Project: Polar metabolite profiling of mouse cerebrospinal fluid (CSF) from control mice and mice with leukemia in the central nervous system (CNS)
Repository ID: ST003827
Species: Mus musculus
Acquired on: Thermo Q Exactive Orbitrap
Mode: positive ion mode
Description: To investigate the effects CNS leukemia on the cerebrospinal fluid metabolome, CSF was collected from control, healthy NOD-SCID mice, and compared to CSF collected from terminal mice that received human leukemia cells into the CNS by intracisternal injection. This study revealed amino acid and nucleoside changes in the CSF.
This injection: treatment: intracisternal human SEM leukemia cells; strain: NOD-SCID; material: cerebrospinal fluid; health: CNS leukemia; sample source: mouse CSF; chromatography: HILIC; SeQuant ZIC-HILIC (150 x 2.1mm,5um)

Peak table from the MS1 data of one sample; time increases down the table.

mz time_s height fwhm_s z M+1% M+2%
147.076 955 1.1e6 36 1 5 -
143.039 956 6.0e5 184 - - -
158.154 960 2.0e5 303 - - -
165.068 960 1.6e5 219 - - -
144.982 961 1.1e6 26 - - -
173.117 961 1.2e5 208 - - -
177.087 963 5.1e5 37 - - -
177.106 963 1.7e5 31 - - -
237.107 963 1.5e5 42 - - -
400.243 964 1.3e5 276 - - -
75.055 969 6.8e5 47 - - -
414.005 969 2.2e5 67 - - -
102.128 973 8.2e5 73 - - -
87.091 974 1.3e6 47 - - -
276.195 974 6.3e5 324 - - -
202.180 974 5.1e5 343 - - -
112.087 974 3.8e5 235 - - -
133.133 974 2.1e5 201 - - -
212.084 974 1.5e5 195 - - -
163.071 976 1.1e6 33 1 7 -
440.942 977 7.6e5 16 - - -
351.936 977 1.2e5 70 - - -
168.138 982 1.5e5 282 - - -
144.982 984 1.0e6 29 - - -
131.118 984 2.1e5 313 - - -
134.092 984 2.0e5 47 - - -
119.039 984 1.9e5 119 - - -
197.016 989 2.2e5 138 - - -
354.986 989 1.4e5 55 - - -
440.942 992 3.8e5 10 - - -
165.106 997 1.5e5 52 - - -
135.076 1000 1.9e6 11 - - -
374.902 1003 1.5e5 67 - - -
105.066 1005 2.2e6 33 1 3 -
296.925 1007 1.2e5 33 - - -
445.977 1008 2.3e5 11 - - -
132.076 1010 2.4e6 7 - - -
203.102 1010 1.2e6 7 - - -
87.091 1010 1.1e6 19 - - -
249.107 1010 9.8e5 7 - - -
